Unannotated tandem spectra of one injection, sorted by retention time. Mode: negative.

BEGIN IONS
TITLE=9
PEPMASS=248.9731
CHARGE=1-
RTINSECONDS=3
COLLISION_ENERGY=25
248.9731 100
249.0264 1
248.9193 1
249.0157 1
END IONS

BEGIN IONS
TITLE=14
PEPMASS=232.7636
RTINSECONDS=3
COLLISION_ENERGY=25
134.8643 100
132.8667 74
232.7635 51
END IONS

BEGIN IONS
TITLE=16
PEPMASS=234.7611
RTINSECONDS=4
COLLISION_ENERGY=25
134.8643 100
136.8617 46
234.7612 44
132.8667 17
END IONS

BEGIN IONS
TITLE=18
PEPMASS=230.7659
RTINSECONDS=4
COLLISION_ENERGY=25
132.8667 100
230.7660 27
END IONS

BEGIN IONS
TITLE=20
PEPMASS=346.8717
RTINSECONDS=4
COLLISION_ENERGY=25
248.9731 100
346.8718 22
END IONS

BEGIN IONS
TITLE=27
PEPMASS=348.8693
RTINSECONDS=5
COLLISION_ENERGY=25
248.9731 100
348.8697 21
END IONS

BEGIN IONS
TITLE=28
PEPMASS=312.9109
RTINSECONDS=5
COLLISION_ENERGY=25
114.9350 100
248.9731 100
75.0066 7
312.9112 7
END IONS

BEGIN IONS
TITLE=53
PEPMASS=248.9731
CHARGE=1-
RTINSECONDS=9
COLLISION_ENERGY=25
248.9731 100
248.9195 1
249.0267 1
249.0157 1
END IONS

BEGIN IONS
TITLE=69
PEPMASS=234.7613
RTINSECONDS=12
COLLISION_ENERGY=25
134.8643 100
136.8617 46
234.7611 46
132.8668 16
END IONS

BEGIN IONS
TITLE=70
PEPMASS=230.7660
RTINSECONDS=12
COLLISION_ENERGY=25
132.8667 100
230.7659 29
END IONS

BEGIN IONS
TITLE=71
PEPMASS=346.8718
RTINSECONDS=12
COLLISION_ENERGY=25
248.9731 100
346.8718 21
END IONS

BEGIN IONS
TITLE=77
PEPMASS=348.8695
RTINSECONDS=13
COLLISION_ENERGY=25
248.9731 100
348.8693 21
END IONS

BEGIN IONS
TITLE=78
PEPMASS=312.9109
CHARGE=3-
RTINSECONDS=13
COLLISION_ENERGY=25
248.9731 100
114.9350 96
312.9103 12
75.0066 7
END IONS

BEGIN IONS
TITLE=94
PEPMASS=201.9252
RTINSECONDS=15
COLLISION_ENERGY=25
141.8670 100
159.8777 34
159.8911 10
92.0673 7
END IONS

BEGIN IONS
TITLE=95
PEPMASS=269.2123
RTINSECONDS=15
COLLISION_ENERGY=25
269.2122 100
148.0907 9
125.9973 8
247.6937 8
102.6244 8
141.2759 8
END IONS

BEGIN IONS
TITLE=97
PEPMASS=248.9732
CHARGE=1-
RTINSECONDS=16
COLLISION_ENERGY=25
248.9731 100
249.0265 1
248.9193 1
249.0159 1
END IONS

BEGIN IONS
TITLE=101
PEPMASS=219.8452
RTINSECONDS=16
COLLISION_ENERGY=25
219.8451 100
129.8662 57
160.8415 34
161.8565 24
122.0346 5
127.8686 2
159.8602 2
174.8647 2
END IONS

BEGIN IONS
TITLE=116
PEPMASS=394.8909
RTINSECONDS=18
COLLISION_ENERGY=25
190.9275 100
146.9378 52
97.4762 22
105.2436 19
241.5906 17
182.9763 16
END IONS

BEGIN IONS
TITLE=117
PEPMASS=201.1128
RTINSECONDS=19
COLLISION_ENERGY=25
99.9244 100
201.1129 32
139.1120 12
183.1028 5
164.8362 5
115.9192 4
100.9247 4
END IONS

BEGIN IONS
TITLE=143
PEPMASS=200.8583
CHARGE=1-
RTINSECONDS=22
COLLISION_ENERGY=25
200.8585 100
99.9244 20
END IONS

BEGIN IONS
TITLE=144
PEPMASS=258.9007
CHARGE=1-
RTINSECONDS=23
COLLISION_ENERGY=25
200.8583 100
99.9244 17
END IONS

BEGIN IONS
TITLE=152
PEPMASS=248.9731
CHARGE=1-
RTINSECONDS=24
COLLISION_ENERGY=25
248.9730 100
248.9189 1
249.0264 1
END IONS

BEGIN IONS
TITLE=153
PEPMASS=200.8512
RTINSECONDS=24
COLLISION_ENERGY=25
99.9244 100
END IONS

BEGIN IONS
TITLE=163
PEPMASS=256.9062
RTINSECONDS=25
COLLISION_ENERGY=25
198.8639 100
97.9297 9
213.8180 8
99.9243 7
198.8332 4
END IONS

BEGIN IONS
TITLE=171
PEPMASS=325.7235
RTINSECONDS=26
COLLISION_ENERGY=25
199.8505 100
197.8560 7
END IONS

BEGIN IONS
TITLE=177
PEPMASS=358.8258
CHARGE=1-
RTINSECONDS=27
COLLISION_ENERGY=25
199.8505 100
END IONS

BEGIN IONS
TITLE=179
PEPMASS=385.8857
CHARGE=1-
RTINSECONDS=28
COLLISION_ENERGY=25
199.8503 100
267.7870 39
198.9152 5
299.7752 5
185.8744 5
280.3140 5
176.7909 5
END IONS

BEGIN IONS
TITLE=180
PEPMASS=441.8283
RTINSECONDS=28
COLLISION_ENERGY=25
197.8559 100
199.8506 44
323.7285 22
432.0220 12
272.7053 8
END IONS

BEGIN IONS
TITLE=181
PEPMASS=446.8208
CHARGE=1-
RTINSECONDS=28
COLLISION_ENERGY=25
200.8507 100
199.8498 44
328.7195 17
406.3398 10
312.3272 10
178.9773 9
314.8941 9
END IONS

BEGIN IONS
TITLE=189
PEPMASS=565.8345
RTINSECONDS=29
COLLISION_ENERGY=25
97.4785 100
367.4860 69
521.6005 64
108.0833 54
END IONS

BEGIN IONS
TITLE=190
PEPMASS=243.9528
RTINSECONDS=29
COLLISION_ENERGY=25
115.9194 100
200.8501 83
158.9746 58
215.8455 42
100.9324 38
185.8632 38
225.7978 29
199.8510 29
99.9240 24
201.8662 23
END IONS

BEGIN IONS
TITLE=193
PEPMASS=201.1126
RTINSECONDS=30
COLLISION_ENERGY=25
99.9244 100
100.9246 6
END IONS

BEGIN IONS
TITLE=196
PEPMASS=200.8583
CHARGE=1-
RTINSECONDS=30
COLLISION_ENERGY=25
200.8586 100
99.9244 20
END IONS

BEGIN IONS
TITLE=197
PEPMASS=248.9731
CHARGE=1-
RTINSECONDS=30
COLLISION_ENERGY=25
248.9731 100
249.0263 1
248.9192 1
END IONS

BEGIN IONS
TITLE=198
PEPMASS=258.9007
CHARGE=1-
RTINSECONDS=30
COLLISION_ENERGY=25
200.8583 100
99.9244 19
END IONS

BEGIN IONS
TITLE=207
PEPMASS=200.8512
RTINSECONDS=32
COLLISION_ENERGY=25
99.9244 100
END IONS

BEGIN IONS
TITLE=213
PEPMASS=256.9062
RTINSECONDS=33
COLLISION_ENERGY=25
198.8639 100
97.9300 11
99.9245 9
213.8183 7
116.9269 5
198.8324 5
END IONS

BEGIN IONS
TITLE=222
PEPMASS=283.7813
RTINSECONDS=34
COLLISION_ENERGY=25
283.7814 100
199.8508 14
77.0840 1
END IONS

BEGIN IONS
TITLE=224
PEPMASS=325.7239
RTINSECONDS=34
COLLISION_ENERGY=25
199.8505 100
197.8562 6
325.7232 4
END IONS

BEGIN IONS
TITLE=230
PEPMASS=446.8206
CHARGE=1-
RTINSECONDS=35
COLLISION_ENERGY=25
200.8506 100
199.8509 28
328.7215 12
317.7439 7
201.8486 7
335.2991 7
282.9307 6
END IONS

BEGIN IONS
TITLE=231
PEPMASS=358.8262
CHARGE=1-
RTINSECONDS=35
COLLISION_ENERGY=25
199.8505 100
END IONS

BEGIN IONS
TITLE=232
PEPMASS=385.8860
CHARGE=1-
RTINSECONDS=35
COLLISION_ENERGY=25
199.8503 100
267.7867 36
299.7770 7
125.0268 4
354.8162 4
119.8583 4
END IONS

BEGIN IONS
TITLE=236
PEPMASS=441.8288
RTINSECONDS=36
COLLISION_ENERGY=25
197.8558 100
199.8512 64
323.7302 22
381.1914 14
213.0846 13
264.1748 12
352.6584 11
76.8743 11
END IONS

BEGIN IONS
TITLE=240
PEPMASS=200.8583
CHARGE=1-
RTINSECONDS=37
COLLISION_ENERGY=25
200.8586 100
99.9244 20
END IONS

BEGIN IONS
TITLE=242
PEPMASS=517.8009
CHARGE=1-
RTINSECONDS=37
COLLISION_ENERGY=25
199.8501 100
200.8588 23
347.4297 19
271.1753 18
80.8714 18
75.0410 17
END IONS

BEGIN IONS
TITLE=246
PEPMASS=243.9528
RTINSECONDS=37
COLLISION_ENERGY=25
200.8503 100
115.9193 96
158.9745 56
100.9324 50
215.8454 47
99.9240 31
199.8510 26
185.8633 23
225.7980 22
201.8667 20
END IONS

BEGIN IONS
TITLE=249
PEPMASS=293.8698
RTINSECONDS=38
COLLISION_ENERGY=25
200.8587 100
97.4777 38
99.9238 32
174.3237 22
219.5811 21
END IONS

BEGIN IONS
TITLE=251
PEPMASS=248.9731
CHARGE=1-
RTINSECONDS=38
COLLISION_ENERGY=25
248.9732 100
249.0266 1
248.9193 1
249.0159 1
248.9316 1
END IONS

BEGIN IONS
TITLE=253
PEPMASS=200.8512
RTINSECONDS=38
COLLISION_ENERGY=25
99.9244 100
END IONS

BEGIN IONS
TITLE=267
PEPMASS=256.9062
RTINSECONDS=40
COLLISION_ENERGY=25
198.8639 100
99.9243 10
213.8190 9
97.9300 8
116.9274 6
198.8327 6
END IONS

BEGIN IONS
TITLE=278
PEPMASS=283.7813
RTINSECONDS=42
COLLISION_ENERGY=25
283.7815 100
199.8501 13
171.0670 2
128.0948 2
78.0509 1
END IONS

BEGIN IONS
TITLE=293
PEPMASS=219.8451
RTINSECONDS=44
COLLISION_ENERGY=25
219.8452 100
160.8413 24
201.8343 1
END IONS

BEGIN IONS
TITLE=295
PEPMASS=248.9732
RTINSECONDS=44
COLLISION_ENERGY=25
248.9731 100
249.0264 1
248.9196 1
END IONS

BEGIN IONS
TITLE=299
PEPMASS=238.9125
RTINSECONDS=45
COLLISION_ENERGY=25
96.9587 100
194.9053 52
221.0121 36
116.9269 36
89.0221 35
101.0226 32
238.9133 32
201.8505 31
160.8416 29
134.8935 23
END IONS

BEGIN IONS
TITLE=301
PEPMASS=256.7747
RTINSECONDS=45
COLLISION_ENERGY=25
256.7766 100
220.8449 44
238.9403 14
198.8643 12
128.0341 11
194.9494 10
134.8934 9
239.0670 7
111.0184 6
150.9596 3
END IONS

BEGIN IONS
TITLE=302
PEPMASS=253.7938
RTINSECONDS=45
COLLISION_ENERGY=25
218.1030 100
134.8935 55
217.8495 54
88.0389 29
253.7937 15
146.0811 5
94.9233 4
END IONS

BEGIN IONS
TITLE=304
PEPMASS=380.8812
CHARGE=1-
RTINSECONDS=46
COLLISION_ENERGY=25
134.8936 100
112.9842 10
END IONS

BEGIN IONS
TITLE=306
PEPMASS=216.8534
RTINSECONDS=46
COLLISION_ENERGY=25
199.0720 100
187.1081 92
173.0924 82
115.9194 58
216.8537 49
116.9273 45
128.0341 41
101.0707 39
158.9746 38
100.9322 26
END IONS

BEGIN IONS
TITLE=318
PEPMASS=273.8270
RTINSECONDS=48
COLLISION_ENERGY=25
196.1332 100
214.0485 67
218.7602 63
130.1623 53
93.8719 52
109.0790 50
128.8665 45
END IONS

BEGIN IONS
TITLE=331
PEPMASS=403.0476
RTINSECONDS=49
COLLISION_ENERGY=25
267.0735 100
335.0614 21
112.9842 14
158.9748 6
135.0301 5
115.9192 4
END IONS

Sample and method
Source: Homo sapiens
Acquired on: Thermo Q Exactive Orbitrap
Run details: blank or medium control
Study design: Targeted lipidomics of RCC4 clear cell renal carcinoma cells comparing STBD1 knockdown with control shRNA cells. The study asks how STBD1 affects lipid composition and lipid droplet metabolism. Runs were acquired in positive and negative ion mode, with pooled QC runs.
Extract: methanol-chloroform lipid extraction
Strain: RCC4
Material: renal cancer cells
Method: negative ion mode
Medium: DMEM with 10% fetal bovine serum
Genotype: control shRNA (shNC)
Study: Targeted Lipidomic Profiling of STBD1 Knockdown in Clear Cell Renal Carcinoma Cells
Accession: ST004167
